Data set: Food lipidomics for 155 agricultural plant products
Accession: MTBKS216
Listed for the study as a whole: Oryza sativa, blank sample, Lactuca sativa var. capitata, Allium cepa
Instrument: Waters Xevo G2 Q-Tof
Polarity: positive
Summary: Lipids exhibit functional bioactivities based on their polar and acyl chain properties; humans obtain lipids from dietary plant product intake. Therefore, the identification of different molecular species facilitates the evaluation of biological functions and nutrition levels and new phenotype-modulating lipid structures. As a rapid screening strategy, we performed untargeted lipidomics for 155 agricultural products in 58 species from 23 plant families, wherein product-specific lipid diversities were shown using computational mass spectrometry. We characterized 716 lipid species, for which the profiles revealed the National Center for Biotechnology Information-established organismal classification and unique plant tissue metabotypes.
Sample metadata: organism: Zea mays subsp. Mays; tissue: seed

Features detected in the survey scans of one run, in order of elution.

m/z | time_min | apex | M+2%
393.2829 | 11.66 | 6.4e2 | -
832.8731 | 11.66 | 6.3e2 | -
237.1668 | 11.66 | 5.7e2 | -
964.9209 | 11.66 | 1.1e3 | -
690.5081 | 11.66 | 1.1e3 | -
288.1843 | 11.66 | 7.5e2 | -
346.2790 | 11.66 | 6.2e2 | -
477.3738 | 11.66 | 5.7e2 | -
155.1094 | 11.67 | 5.8e2 | -
450.3511 | 11.67 | 7.3e2 | -
157.0874 | 11.67 | 6.7e2 | -
205.0894 | 11.68 | 7.5e2 | -
215.1261 | 11.68 | 5.9e2 | -
900.7956 | 11.68 | 1.6e3 | -
714.5069 | 11.68 | 1.3e3 | -
904.8440 | 11.68 | 8.0e2 | -
872.7609 | 11.68 | 8.0e2 | -
338.3425 | 11.68 | 6.7e2 | -
876.8082 | 11.68 | 6.1e2 | -
428.3788 | 11.69 | 7.2e2 | -
229.1446 | 11.69 | 6.7e2 | -
201.1131 | 11.69 | 5.7e2 | -
965.9342 | 11.69 | 1.1e3 | -
393.2861 | 11.69 | 8.8e2 | -
900.7763 | 11.69 | 8.6e2 | -
155.1050 | 11.70 | 7.7e2 | -
1003.9328 | 11.70 | 6.2e2 | -
477.3660 | 11.70 | 6.2e2 | -
205.0850 | 11.70 | 8.4e2 | -
991.9255 | 11.71 | 1.4e3 | -
171.1484 | 11.71 | 1.3e3 | -
193.1426 | 11.71 | 1.1e3 | -
449.3426 | 11.71 | 9.0e2 | -
964.9260 | 11.71 | 1.7e3 | -
227.1299 | 11.71 | 9.4e2 | -
225.1119 | 11.71 | 8.9e2 | -
485.4315 | 11.71 | 6.0e2 | -
690.5113 | 11.72 | 1.5e3 | -
900.8161 | 11.72 | 8.0e2 | -
198.1606 | 11.72 | 8.0e2 | -
123.0831 | 11.72 | 6.7e2 | -
427.3755 | 11.72 | 2.0e3 | -
420.3172 | 11.72 | 1.6e3 | -
965.8903 | 11.72 | 6.8e2 | -
992.9405 | 11.73 | 9.4e2 | -
183.1005 | 11.73 | 8.4e2 | -
195.1224 | 11.73 | 8.4e2 | -
1029.9399 | 11.73 | 6.2e2 | -
444.4116 | 11.74 | 8.0e2 | -
156.1107 | 11.74 | 7.5e2 | -
226.1793 | 11.74 | 6.6e2 | -
185.1179 | 11.75 | 7.1e2 | -
219.1745 | 11.75 | 6.1e2 | -
213.1106 | 11.75 | 7.1e2 | -
832.8919 | 11.75 | 6.2e2 | -
690.5047 | 11.76 | 1.6e3 | -
1016.9430 | 11.76 | 1.2e3 | -
229.1469 | 11.76 | 6.7e2 | -
346.2758 | 11.76 | 6.0e2 | -
241.1382 | 11.76 | 5.5e2 | -
190.9565 | 11.76 | 1.4e3 | -
193.1444 | 11.76 | 1.3e3 | -
1032.9752 | 11.76 | 7.5e2 | -
384.3495 | 11.76 | 7.3e2 | -
267.1498 | 11.76 | 5.6e2 | -
902.8250 | 11.77 | 8.0e2 | -
898.7677 | 11.77 | 6.6e2 | -
1005.9617 | 11.77 | 5.8e2 | -
964.9378 | 11.78 | 1.1e3 | -
449.3425 | 11.78 | 8.5e2 | -
211.0946 | 11.78 | 5.6e2 | -
193.1399 | 11.78 | 9.4e2 | -
995.8958 | 11.78 | 7.9e2 | -
822.7478 | 11.78 | 7.3e2 | -
965.9223 | 11.79 | 7.0e2 | -
993.9387 | 11.79 | 5.7e2 | -
450.3455 | 11.79 | 5.6e2 | -
130.1580 | 11.79 | 5.5e2 | -
309.2242 | 11.80 | 6.2e2 | -
714.5061 | 11.81 | 1.3e3 | -
1031.9690 | 11.81 | 1.1e3 | -
253.1777 | 11.81 | 7.5e2 | -
103.1124 | 11.81 | 1.6e3 | -
995.9116 | 11.81 | 1.1e3 | -
207.1587 | 11.81 | 6.5e2 | -
1018.9456 | 11.82 | 1.6e3 | -
449.3342 | 11.82 | 6.9e2 | -
213.1156 | 11.82 | 6.3e2 | -
393.2932 | 11.82 | 5.5e2 | -
1043.9856 | 11.83 | 8.2e2 | -
964.9106 | 11.83 | 5.8e2 | -
201.1113 | 11.83 | 5.8e2 | -
873.7743 | 11.83 | 9.6e2 | -
878.8251 | 11.83 | 8.7e2 | -
444.4043 | 11.84 | 1.1e3 | -
872.7785 | 11.84 | 7.7e2 | -
875.7981 | 11.84 | 5.7e2 | -
427.3766 | 11.84 | 2.0e3 | -
1019.9666 | 11.84 | 9.2e2 | -
123.0795 | 11.84 | 5.9e2 | -
171.1472 | 11.84 | 1.2e3 | -
253.1805 | 11.84 | 6.0e2 | -
293.1795 | 11.84 | 5.8e2 | -
477.3575 | 11.84 | 5.5e2 | -
1059.0068 | 11.84 | 5.5e2 | -
201.1131 | 11.85 | 7.6e2 | -
272.1478 | 11.85 | 7.2e2 | -
229.1406 | 11.85 | 6.8e2 | -
338.3451 | 11.85 | 6.4e2 | -
371.3153 | 11.85 | 1.5e3 | -
199.1690 | 11.85 | 5.6e2 | -
169.0914 | 11.86 | 6.9e2 | -
1037.8719 | 11.87 | 6.5e2 | -
690.4947 | 11.88 | 1.3e3 | -
900.7911 | 11.88 | 6.3e2 | -
309.2276 | 11.88 | 6.4e2 | -
1022.9085 | 11.89 | 9.2e2 | -
714.4963 | 11.90 | 1.6e3 | -
114.0899 | 11.90 | 5.8e2 | -
1057.9722 | 11.90 | 1.1e3 | -
1019.9868 | 11.90 | 7.0e2 | -
441.3031 | 11.91 | 7.3e2 | -
691.5175 | 11.91 | 5.7e2 | -
171.1096 | 11.92 | 6.4e2 | -
876.8022 | 11.92 | 6.8e2 | -
420.3189 | 11.93 | 1.7e3 | -
1021.9139 | 11.93 | 1.3e3 | -
872.7662 | 11.93 | 8.0e2 | -
197.1143 | 11.93 | 5.7e2 | -
1021.9253 | 11.93 | 8.6e2 | -
1019.9542 | 11.93 | 8.5e2 | -
900.7789 | 11.93 | 8.3e2 | -
207.1607 | 11.93 | 7.8e2 | -
715.5053 | 11.93 | 7.0e2 | -
1195.0948 | 11.93 | 6.8e2 | -
251.1859 | 11.93 | 2.0e3 | -
171.1493 | 11.93 | 1.0e3 | -
327.0075 | 11.93 | 5.9e2 | -
902.8306 | 11.93 | 5.8e2 | -
1043.9787 | 11.94 | 1.3e3 | -
237.1724 | 11.94 | 6.2e2 | -
114.0904 | 11.94 | 5.7e2 | -
427.3730 | 11.94 | 1.9e3 | -
122.1262 | 11.94 | 5.7e2 | -
850.7775 | 11.95 | 7.0e2 | -
237.1460 | 11.95 | 6.8e2 | -
413.2678 | 11.95 | 6.7e2 | -
449.3371 | 11.95 | 8.3e2 | -
901.7842 | 11.95 | 7.6e2 | -
102.0914 | 11.95 | 7.4e2 | -
201.1164 | 11.95 | 6.5e2 | -
428.3823 | 11.96 | 8.5e2 | -
101.0584 | 11.96 | 9.0e2 | -
990.9569 | 11.96 | 6.6e2 | -
399.3445 | 11.97 | 1.4e3 | -
1058.9923 | 11.97 | 8.7e2 | -
796.7365 | 11.97 | 5.7e2 | -
193.1455 | 11.97 | 1.0e3 | -
695.4649 | 11.97 | 5.8e2 | -
1042.9720 | 11.98 | 1.5e3 | -
188.9599 | 11.98 | 1.7e3 | -
293.1777 | 11.98 | 8.3e2 | -
157.0865 | 11.98 | 6.3e2 | -
876.8030 | 11.98 | 5.9e2 | -
227.1299 | 11.99 | 1.3e3 | -
714.5032 | 11.99 | 1.2e3 | -
171.1469 | 11.99 | 1.1e3 | -
449.3390 | 11.99 | 1.1e3 | -
1197.1335 | 11.99 | 9.2e2 | -
195.1233 | 11.99 | 8.8e2 | -
155.1062 | 11.99 | 7.8e2 | -
309.2252 | 11.99 | 6.9e2 | -
167.1066 | 11.99 | 6.3e2 | -
198.1613 | 11.99 | 5.7e2 | -
201.1126 | 12.00 | 6.8e2 | -
1195.1214 | 12.00 | 1.7e3 | -
193.1234 | 12.00 | 5.4e2 | -
1068.9850 | 12.01 | 2.1e3 | -
902.8103 | 12.01 | 1.0e3 | -
293.1949 | 12.01 | 6.0e2 | -
1044.9729 | 12.01 | 1.0e3 | -
902.7965 | 12.01 | 8.3e2 | -
229.1424 | 12.01 | 6.5e2 | -
393.2909 | 12.02 | 5.7e2 | -
1017.9480 | 12.03 | 1.8e3 | -
211.1322 | 12.03 | 1.4e3 | -
371.3142 | 12.03 | 9.4e2 | -
444.4027 | 12.03 | 8.9e2 | -
449.3319 | 12.03 | 6.3e2 | -
195.1191 | 12.03 | 5.8e2 | -
875.7720 | 12.03 | 8.0e2 | -
183.1019 | 12.04 | 1.1e3 | -
139.0761 | 12.04 | 5.9e2 | -
102.0906 | 12.04 | 6.3e2 | -
1043.9705 | 12.05 | 1.2e3 | -
1196.1182 | 12.05 | 8.5e2 | -
226.1804 | 12.05 | 6.6e2 | -
428.3798 | 12.05 | 8.3e2 | -
477.3697 | 12.05 | 5.7e2 | -
900.7966 | 12.06 | 8.7e2 | -
